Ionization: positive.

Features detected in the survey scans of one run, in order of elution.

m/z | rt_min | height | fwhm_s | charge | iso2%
143.117 | 2.78 | 1.3e1 | 3 | - | -
309.085 | 2.78 | 1.2e1 | 3 | - | -
155.000 | 2.80 | 2.7e1 | 6 | - | -
120.079 | 2.80 | 1.7e1 | 3 | - | -
130.966 | 2.81 | 4.4e1 | 35 | - | -
346.202 | 2.83 | 2.7e1 | 4 | - | -
201.011 | 2.84 | 1.4e1 | 5 | - | -
259.037 | 2.85 | 3.3e1 | 4 | - | -
132.101 | 2.85 | 3.3e1 | 3 | - | -
189.123 | 2.87 | 5.2e1 | 3 | - | -
143.115 | 2.87 | 1.4e1 | 3 | - | -
186.961 | 2.88 | 2.9e1 | 4 | - | -
128.949 | 2.89 | 4.2e1 | 7 | - | -
235.142 | 2.89 | 3.3e1 | 4 | - | -
115.965 | 2.90 | 1.6e1 | 6 | - | -
344.183 | 2.91 | 2.5e1 | 6 | - | -
135.101 | 2.93 | 3.2e1 | 3 | - | -
112.013 | 2.93 | 1.3e1 | 12 | - | -
114.973 | 2.93 | 1.2e1 | 5 | - | -
168.072 | 2.94 | 1.9e1 | 4 | - | -
332.216 | 2.95 | 3.0e1 | 5 | - | -
314.184 | 2.95 | 2.0e1 | 3 | - | -
300.188 | 2.95 | 1.2e1 | 4 | - | -
115.961 | 2.97 | 1.3e1 | 3 | - | -
235.059 | 2.98 | 2.4e1 | 3 | - | -
182.976 | 2.98 | 2.0e1 | 5 | - | -
128.953 | 3.01 | 4.4e1 | 20 | - | -
142.964 | 3.03 | 1.0e1 | 3 | - | -
186.955 | 3.05 | 3.0e1 | 3 | - | -
112.012 | 3.07 | 1.3e1 | 4 | - | -
450.150 | 3.08 | 2.4e1 | 3 | - | -
111.978 | 3.08 | 1.3e1 | 4 | - | -
186.955 | 3.09 | 3.0e1 | 3 | - | -
145.928 | 3.09 | 1.1e1 | 2 | - | -
111.018 | 3.10 | 3.0e1 | 3 | - | -
331.190 | 3.10 | 1.7e1 | 4 | - | -
280.134 | 3.11 | 2.1e1 | 3 | - | -
100.506 | 3.11 | 1.1e1 | 6 | - | -
186.960 | 3.12 | 3.2e1 | 3 | - | -
348.177 | 3.12 | 1.7e1 | 4 | - | -
128.949 | 3.14 | 3.6e1 | 4 | - | -
112.016 | 3.14 | 1.2e1 | 5 | - | -
115.966 | 3.17 | 1.8e1 | 9 | - | -
182.983 | 3.17 | 1.7e1 | 4 | - | -
111.978 | 3.17 | 1.5e1 | 4 | - | -
166.087 | 3.18 | 1.6e1 | 4 | - | -
263.142 | 3.19 | 3.2e1 | 3 | - | -
237.087 | 3.19 | 2.7e1 | 2 | - | -
159.088 | 3.20 | 3.3e1 | 3 | - | -
190.080 | 3.20 | 2.4e1 | 3 | - | -
130.069 | 3.20 | 1.5e1 | 3 | - | -
192.062 | 3.20 | 2.5e1 | 4 | - | -
308.168 | 3.21 | 3.2e1 | 3 | - | -
773.208 | 3.22 | 1.5e1 | 2 | - | -
420.137 | 3.23 | 4.0e1 | 4 | - | -
102.092 | 3.25 | 3.1e1 | 5 | - | -
166.079 | 3.25 | 2.5e1 | 4 | - | -
115.964 | 3.25 | 1.5e1 | 5 | - | -
342.210 | 3.28 | 2.6e1 | 5 | - | -
420.135 | 3.29 | 5.4e1 | 3 | - | -
338.087 | 3.30 | 5.9e1 | 3 | - | -
494.160 | 3.30 | 3.5e1 | 2 | - | -
100.508 | 3.31 | 1.2e1 | 19 | - | -
155.001 | 3.31 | 2.7e1 | 6 | - | -
375.231 | 3.32 | 1.3e1 | 3 | - | -
383.087 | 3.32 | 1.3e1 | 3 | - | -
169.047 | 3.32 | 1.3e1 | 4 | - | -
186.956 | 3.33 | 3.9e1 | 21 | - | -
283.174 | 3.33 | 2.5e1 | 3 | - | -
209.153 | 3.35 | 3.8e1 | 2 | - | -
222.112 | 3.35 | 1.7e1 | 4 | - | -
169.975 | 3.36 | 1.2e1 | 7 | - | -
112.955 | 3.37 | 1.2e1 | 5 | - | -
115.963 | 3.38 | 1.5e1 | 8 | - | -
158.004 | 3.40 | 1.1e1 | 4 | - | -
552.245 | 3.42 | 2.8e1 | 4 | - | -
147.046 | 3.42 | 4.0e1 | 6 | - | -
161.056 | 3.43 | 1.1e1 | 3 | - | -
158.000 | 3.44 | 1.0e1 | 4 | - | -
130.964 | 3.45 | 4.5e1 | 8 | - | -
112.015 | 3.45 | 1.9e1 | 12 | - | -
142.963 | 3.46 | 1.0e1 | 12 | - | -
279.138 | 3.48 | 6.0e1 | 2 | - | -
112.958 | 3.50 | 1.2e1 | 4 | - | -
171.994 | 3.50 | 1.0e1 | 7 | - | -
186.953 | 3.53 | 2.2e1 | 5 | - | -
116.072 | 3.53 | 1.2e1 | 9 | - | -
185.984 | 3.53 | 1.0e1 | 6 | - | -
457.110 | 3.54 | 6.1e1 | 5 | 1 | -
111.978 | 3.54 | 1.7e1 | 10 | - | -
127.075 | 3.55 | 4.2e1 | 2 | - | -
263.134 | 3.55 | 1.4e1 | 3 | - | -
439.197 | 3.56 | 5.4e1 | 4 | - | -
130.965 | 3.57 | 4.2e1 | 11 | - | -
147.042 | 3.58 | 1.8e1 | 4 | - | -
436.163 | 3.58 | 1.7e1 | 4 | - | -
201.007 | 3.58 | 1.3e1 | 10 | - | -
680.069 | 3.59 | 4.8e1 | 3 | - | -
619.097 | 3.59 | 1.6e1 | 3 | - | -
112.013 | 3.59 | 1.3e1 | 3 | - | -
1163.298 | 3.60 | 6.1e1 | 3 | - | -
608.601 | 3.60 | 5.6e1 | 2 | - | -
597.148 | 3.61 | 2.6e1 | 4 | - | -
439.192 | 3.63 | 4.4e1 | 2 | - | -
128.949 | 3.63 | 4.2e1 | 3 | - | -
422.120 | 3.63 | 1.1e1 | 2 | - | -
130.157 | 3.64 | 2.8e1 | 5 | - | -
169.979 | 3.64 | 1.1e1 | 4 | - | -
186.959 | 3.64 | 2.8e1 | 6 | - | -
465.094 | 3.65 | 1.1e1 | 4 | - | -
329.063 | 3.66 | 1.7e1 | 3 | - | -
468.114 | 3.67 | 5.0e1 | 3 | - | -
431.097 | 3.67 | 3.0e1 | 4 | - | -
445.221 | 3.67 | 1.4e1 | 4 | - | -
100.508 | 3.67 | 1.0e1 | 7 | - | -
520.021 | 3.68 | 1.8e1 | 5 | - | -
128.950 | 3.70 | 4.3e1 | 19 | - | -
611.141 | 3.70 | 1.1e1 | 3 | - | -
655.180 | 3.70 | 4.2e1 | 2 | - | -
130.969 | 3.71 | 4.0e1 | 17 | - | -
102.089 | 3.71 | 2.7e1 | 10 | - | -
229.147 | 3.71 | 1.3e1 | 5 | - | -
115.960 | 3.71 | 1.1e1 | 6 | - | -
185.990 | 3.72 | 1.0e1 | 4 | - | -
420.251 | 3.73 | 3.6e1 | 3 | - | -
155.003 | 3.74 | 2.1e1 | 8 | - | -
606.300 | 3.74 | 1.8e1 | 2 | - | -
186.953 | 3.75 | 2.9e1 | 5 | - | -
169.983 | 3.75 | 1.4e1 | 5 | - | -
467.116 | 3.75 | 2.8e1 | 3 | - | -
111.983 | 3.75 | 1.7e1 | 10 | - | -
139.984 | 3.75 | 1.0e1 | 4 | - | -
667.835 | 3.76 | 3.9e1 | 3 | - | -
111.019 | 3.76 | 3.8e1 | 35 | - | -
100.510 | 3.77 | 1.4e1 | 6 | - | -
451.125 | 3.78 | 3.2e1 | 4 | - | -
360.212 | 3.79 | 2.1e1 | 3 | - | -
597.161 | 3.80 | 3.5e1 | 5 | - | -
406.161 | 3.81 | 4.9e1 | 8 | - | -
1795.382 | 3.81 | 1.9e1 | 3 | - | -
461.098 | 3.81 | 1.8e1 | 4 | - | -
339.547 | 3.81 | 1.7e1 | 3 | - | -
629.127 | 3.81 | 1.3e1 | 6 | - | -
195.062 | 3.81 | 1.0e1 | 4 | - | -
396.058 | 3.82 | 1.7e1 | 2 | - | -
207.063 | 3.83 | 3.2e1 | 3 | - | -
110.018 | 3.83 | 1.7e1 | 2 | - | -
406.167 | 3.84 | 6.1e1 | 6 | - | -
585.997 | 3.84 | 1.2e1 | 4 | - | -
461.111 | 3.85 | 2.0e1 | 4 | - | -
609.103 | 3.86 | 3.9e1 | 4 | - | -
924.643 | 3.86 | 2.2e1 | 5 | - | -
407.185 | 3.86 | 1.6e1 | 3 | - | -
115.963 | 3.86 | 1.3e1 | 7 | - | -
1742.447 | 3.86 | 3.4e1 | 4 | - | -
302.211 | 3.86 | 2.6e1 | 3 | - | -
225.146 | 3.86 | 2.5e1 | 3 | - | -
128.953 | 3.87 | 3.3e1 | 5 | - | -
587.133 | 3.88 | 3.4e1 | 5 | - | -
599.599 | 3.88 | 3.3e1 | 2 | - | -
548.140 | 3.89 | 5.5e1 | 2 | - | -
618.062 | 3.89 | 4.2e1 | 3 | - | -
112.016 | 3.89 | 1.3e1 | 6 | - | -
177.060 | 3.90 | 1.9e1 | 3 | - | -
757.195 | 3.91 | 3.4e1 | 3 | - | -
169.050 | 3.91 | 1.1e1 | 4 | - | -
385.127 | 3.92 | 2.5e1 | 3 | - | -
227.170 | 3.92 | 2.0e1 | 2 | - | -
773.204 | 3.92 | 2.0e1 | 4 | - | -
614.645 | 3.92 | 6.0e1 | 3 | - | -
667.089 | 3.93 | 5.9e1 | 4 | - | -
447.096 | 3.93 | 5.1e1 | 3 | - | -
633.143 | 3.93 | 4.8e1 | 5 | - | -
1243.262 | 3.93 | 2.8e1 | 3 | - | -
1884.391 | 3.94 | 3.3e1 | 3 | - | -
669.073 | 3.94 | 2.3e1 | 4 | - | -
556.588 | 3.94 | 1.2e1 | 3 | - | -
544.036 | 3.95 | 1.6e1 | 4 | - | -
662.062 | 3.96 | 2.0e1 | 4 | - | -
640.273 | 3.97 | 5.1e1 | 3 | - | -
115.961 | 3.97 | 1.0e1 | 3 | - | -
182.981 | 3.98 | 2.4e1 | 6 | - | -
102.090 | 3.98 | 2.2e1 | 24 | - | -
759.228 | 3.98 | 1.2e1 | 3 | - | -
338.062 | 4.01 | 3.4e1 | 3 | - | -
355.071 | 4.01 | 2.0e1 | 4 | - | -
209.153 | 4.02 | 5.6e1 | 4 | - | -
207.137 | 4.02 | 4.8e1 | 2 | - | -
128.954 | 4.02 | 3.7e1 | 8 | - | -
128.951 | 4.03 | 4.0e1 | 9 | - | -
147.048 | 4.03 | 1.4e1 | 5 | - | -
653.802 | 4.03 | 6.2e1 | 2 | - | -
246.183 | 4.04 | 3.0e1 | 3 | - | -
619.067 | 4.05 | 3.4e1 | 4 | - | -
186.960 | 4.05 | 2.1e1 | 5 | - | -
603.103 | 4.07 | 1.7e1 | 3 | - | -
733.051 | 4.08 | 5.5e1 | 2 | - | -
293.063 | 4.10 | 4.1e1 | 4 | - | -
1179.157 | 4.10 | 3.2e1 | 2 | - | -
481.101 | 4.13 | 3.3e1 | 3 | - | -
502.011 | 4.13 | 2.0e1 | 3 | - | -
201.007 | 4.13 | 1.4e1 | 2 | - | -
447.091 | 4.14 | 5.2e1 | 4 | - | -
691.649 | 4.14 | 5.8e1 | 3 | - | -
660.093 | 4.15 | 2.3e1 | 3 | - | -
664.069 | 4.16 | 6.0e1 | 4 | - | -
1693.429 | 4.16 | 4.3e1 | 2 | - | -
591.606 | 4.16 | 3.8e1 | 3 | - | -
330.548 | 4.16 | 3.6e1 | 4 | - | -
659.089 | 4.16 | 2.1e1 | 5 | - | -
1184.235 | 4.17 | 3.8e1 | 3 | - | -
1747.385 | 4.17 | 2.9e1 | 3 | - | -
564.911 | 4.17 | 2.1e1 | 3 | - | -
366.194 | 4.17 | 1.2e1 | 4 | - | -
310.040 | 4.18 | 2.6e1 | 4 | - | -
665.064 | 4.18 | 2.6e1 | 3 | - | -
334.074 | 4.18 | 2.1e1 | 3 | - | -
155.071 | 4.19 | 1.1e1 | 3 | - | -
143.963 | 4.19 | 1.0e1 | 8 | - | -
128.953 | 4.20 | 3.4e1 | 10 | - | -
177.050 | 4.21 | 1.4e1 | 5 | - | -
129.132 | 4.21 | 1.1e1 | 5 | - | -
110.017 | 4.22 | 1.6e1 | 4 | - | -
145.925 | 4.22 | 1.0e1 | 4 | - | -
757.197 | 4.23 | 4.6e1 | 4 | - | -
186.962 | 4.23 | 2.6e1 | 5 | - | -
463.115 | 4.24 | 1.5e1 | 3 | - | -
111.017 | 4.25 | 3.2e1 | 10 | - | -
235.616 | 4.25 | 1.7e1 | 2 | - | -
182.984 | 4.25 | 1.4e1 | 7 | - | -
112.015 | 4.25 | 1.2e1 | 11 | - | -
625.172 | 4.26 | 1.2e1 | 3 | - | -
651.091 | 4.28 | 6.2e1 | 5 | - | -
619.130 | 4.28 | 1.8e1 | 3 | - | -
1211.285 | 4.29 | 4.0e1 | 4 | 1 | -
653.077 | 4.29 | 3.0e1 | 4 | - | -
529.043 | 4.30 | 3.7e1 | 6 | - | -
595.403 | 4.30 | 3.5e1 | 4 | - | -
596.526 | 4.30 | 5.8e1 | 3 | - | -
594.128 | 4.30 | 3.5e1 | 5 | - | -
945.638 | 4.30 | 3.1e1 | 4 | - | -
325.044 | 4.30 | 2.7e1 | 5 | - | -
600.135 | 4.30 | 1.3e1 | 4 | - | -
649.570 | 4.30 | 1.3e1 | 3 | - | -
540.582 | 4.30 | 1.1e1 | 3 | - | -
648.577 | 4.31 | 2.1e1 | 5 | - | -
326.044 | 4.31 | 1.6e1 | 3 | - | -
654.084 | 4.31 | 1.4e1 | 3 | - | -
787.216 | 4.32 | 3.2e1 | 2 | - | -
788.233 | 4.32 | 1.4e1 | 3 | - | -
102.089 | 4.34 | 2.0e1 | 8 | - | -
114.971 | 4.34 | 1.0e1 | 5 | - | -
130.966 | 4.35 | 4.6e1 | 28 | - | -
593.146 | 4.35 | 3.0e1 | 6 | - | -
110.015 | 4.35 | 1.2e1 | 4 | - | -
579.170 | 4.35 | 2.3e1 | 4 | - | -
111.981 | 4.36 | 1.3e1 | 4 | - | -
147.042 | 4.38 | 2.8e1 | 3 | - | -
427.024 | 4.39 | 2.7e1 | 3 | - | -
780.189 | 4.39 | 1.9e1 | 3 | - | -
406.553 | 4.39 | 1.6e1 | 3 | - | -
115.966 | 4.39 | 1.3e1 | 4 | - | -
197.082 | 4.40 | 5.8e1 | 4 | - | -
655.180 | 4.40 | 1.7e1 | 3 | - | -
647.155 | 4.41 | 5.1e1 | 4 | - | -
1573.416 | 4.41 | 4.6e1 | 2 | 1 | -
623.134 | 4.41 | 3.7e1 | 4 | - | -
630.586 | 4.41 | 1.5e1 | 5 | - | -
841.114 | 4.42 | 5.5e1 | 4 | - | -
1464.268 | 4.42 | 3.9e1 | 4 | - | -
820.210 | 4.42 | 3.1e1 | 3 | - | -
791.928 | 4.42 | 1.7e1 | 4 | - | -
1305.267 | 4.43 | 3.8e1 | 3 | - | -
625.413 | 4.43 | 3.4e1 | 3 | - | -
657.154 | 4.43 | 2.7e1 | 4 | - | -
819.190 | 4.44 | 4.2e1 | 3 | - | -
340.052 | 4.44 | 3.6e1 | 3 | - | -
786.196 | 4.44 | 3.4e1 | 4 | - | -
559.061 | 4.44 | 3.0e1 | 4 | - | -
651.623 | 4.44 | 2.8e1 | 3 | - | -
142.961 | 4.44 | 1.1e1 | 6 | - | -
566.145 | 4.45 | 1.6e1 | 5 | - | -
804.086 | 4.46 | 2.3e1 | 4 | - | -
112.017 | 4.46 | 1.7e1 | 4 | - | -
449.108 | 4.47 | 1.5e1 | 3 | - | -
700.175 | 4.47 | 1.0e1 | 3 | - | -
346.233 | 4.48 | 3.6e1 | 2 | - | -
100.509 | 4.48 | 1.1e1 | 6 | - | -
578.183 | 4.48 | 1.0e1 | 5 | - | -
130.969 | 4.49 | 4.4e1 | 6 | - | -
169.975 | 4.49 | 1.3e1 | 5 | - | -
536.222 | 4.51 | 5.4e1 | 6 | - | -
374.226 | 4.51 | 5.2e1 | 3 | - | -
484.243 | 4.51 | 1.6e1 | 3 | - | -
186.954 | 4.52 | 3.1e1 | 6 | - | -
111.019 | 4.52 | 4.7e1 | 35 | - | -
201.127 | 4.53 | 2.2e1 | 4 | - | -
173.125 | 4.53 | 2.1e1 | 3 | - | -
158.001 | 4.54 | 1.3e1 | 12 | - | -
147.047 | 4.55 | 1.6e1 | 3 | - | -
711.166 | 4.56 | 3.2e1 | 3 | - | -
159.963 | 4.56 | 1.1e1 | 6 | - | -
772.032 | 4.57 | 2.1e1 | 3 | - | -
712.194 | 4.57 | 1.6e1 | 3 | - | -
235.174 | 4.57 | 1.6e1 | 3 | - | -
130.966 | 4.58 | 4.8e1 | 18 | - | -
344.253 | 4.58 | 2.5e1 | 4 | - | -
154.995 | 4.58 | 2.3e1 | 3 | - | -
302.207 | 4.59 | 3.6e1 | 3 | - | -
962.287 | 4.59 | 1.1e1 | 3 | - | -
128.953 | 4.60 | 5.8e1 | 15 | - | -
756.322 | 4.60 | 3.0e1 | 4 | - | -
145.933 | 4.60 | 1.4e1 | 6 | - | -
611.158 | 4.61 | 4.1e1 | 14 | - | -
114.972 | 4.61 | 1.1e1 | 4 | - | -
482.221 | 4.62 | 1.1e1 | 6 | - | -
481.224 | 4.63 | 3.7e1 | 3 | - | -
112.019 | 4.63 | 1.9e1 | 5 | - | -
554.227 | 4.63 | 2.2e1 | 3 | - | -
193.086 | 4.64 | 6.0e1 | 4 | - | -
543.186 | 4.64 | 5.3e1 | 3 | - | -
137.058 | 4.66 | 5.8e1 | 3 | - | -
756.190 | 4.68 | 1.4e1 | 4 | - | -
305.984 | 4.69 | 2.7e1 | 3 | - | -
540.245 | 4.69 | 2.4e1 | 5 | - | -
306.988 | 4.69 | 1.4e1 | 3 | - | -
110.018 | 4.71 | 1.6e1 | 7 | - | -
546.118 | 4.71 | 1.0e1 | 3 | - | -
145.928 | 4.71 | 1.0e1 | 2 | - | -
578.169 | 4.73 | 2.4e1 | 4 | - | -
115.963 | 4.73 | 1.3e1 | 8 | - | -
831.237 | 4.74 | 6.0e1 | 3 | - | -
735.903 | 4.74 | 2.3e1 | 5 | - | -
699.053 | 4.74 | 1.8e1 | 3 | - | -
172.000 | 4.74 | 1.2e1 | 4 | - | -
437.994 | 4.75 | 2.8e1 | 3 | - | -
128.954 | 4.77 | 4.9e1 | 8 | - | -
186.961 | 4.77 | 3.3e1 | 3 | - | -
169.980 | 4.77 | 1.6e1 | 4 | - | -
114.967 | 4.77 | 1.1e1 | 4 | - | -
627.295 | 4.78 | 1.0e1 | 5 | - | -
102.093 | 4.79 | 2.9e1 | 12 | - | -
154.995 | 4.79 | 2.9e1 | 5 | - | -
706.314 | 4.79 | 1.5e1 | 4 | - | -
577.159 | 4.81 | 4.9e1 | 8 | - | -
111.983 | 4.81 | 2.5e1 | 6 | - | -
201.003 | 4.81 | 1.8e1 | 10 | - | -
565.161 | 4.81 | 1.0e1 | 3 | - | -
100.507 | 4.82 | 1.4e1 | 17 | - | -
112.017 | 4.83 | 1.8e1 | 10 | - | -
823.199 | 4.84 | 4.3e1 | 3 | - | -
165.053 | 4.84 | 3.6e1 | 3 | - | -
596.163 | 4.84 | 2.2e1 | 3 | - | -
1137.524 | 4.84 | 1.4e1 | 3 | - | -
854.139 | 4.85 | 5.2e1 | 3 | - | -
678.092 | 4.85 | 3.9e1 | 4 | - | -
679.102 | 4.85 | 3.5e1 | 5 | - | -
828.163 | 4.85 | 2.7e1 | 2 | - | -
428.066 | 4.85 | 2.7e1 | 3 | - | -
195.068 | 4.85 | 2.7e1 | 3 | - | -
833.203 | 4.85 | 2.6e1 | 4 | - | -
815.199 | 4.85 | 2.6e1 | 4 | - | -
801.665 | 4.85 | 2.0e1 | 4 | - | -
817.214 | 4.85 | 1.5e1 | 3 | - | -
799.140 | 4.85 | 3.4e1 | 5 | - | -
398.054 | 4.85 | 1.7e1 | 4 | - | -
795.123 | 4.86 | 5.5e1 | 5 | - | -
1511.412 | 4.86 | 5.5e1 | 3 | 1 | 44
1624.341 | 4.86 | 3.4e1 | 2 | - | -
813.165 | 4.86 | 3.3e1 | 4 | - | -
495.134 | 4.87 | 5.8e1 | 4 | - | -
1565.324 | 4.87 | 4.4e1 | 3 | - | -
649.093 | 4.88 | 3.4e1 | 5 | - | -
769.175 | 4.88 | 2.3e1 | 3 | - | -
829.145 | 4.88 | 2.0e1 | 5 | - | -
380.220 | 4.88 | 1.1e1 | 3 | - | -
787.205 | 4.89 | 2.0e1 | 5 | - | -
412.563 | 4.89 | 1.7e1 | 2 | - | -
1598.362 | 4.89 | 1.5e1 | 3 | - | -
413.060 | 4.90 | 5.3e1 | 3 | - | -
625.170 | 4.90 | 3.6e1 | 5 | - | -
157.999 | 4.90 | 1.4e1 | 6 | - | -
778.117 | 4.90 | 1.3e1 | 4 | - | -
159.961 | 4.91 | 1.1e1 | 2 | - | -
111.981 | 4.92 | 1.8e1 | 3 | - | -
596.273 | 4.94 | 5.3e1 | 3 | - | -
595.157 | 4.94 | 5.1e1 | 7 | - | -
145.938 | 4.95 | 1.4e1 | 5 | - | -
182.187 | 4.96 | 5.8e1 | 4 | - | -
128.951 | 4.96 | 5.0e1 | 11 | - | -
331.163 | 4.96 | 2.9e1 | 3 | - | -
112.015 | 4.96 | 1.9e1 | 6 | - | -
401.157 | 4.96 | 1.8e1 | 3 | - | -
169.976 | 4.97 | 1.5e1 | 5 | - | -
577.147 | 4.98 | 5.6e1 | 7 | - | -
495.125 | 4.98 | 3.5e1 | 4 | - | -
801.225 | 5.01 | 5.0e1 | 5 | - | -
186.960 | 5.01 | 3.8e1 | 7 | - | -
154.998 | 5.01 | 3.3e1 | 13 | - | -
111.517 | 5.01 | 1.0e1 | 7 | - | -
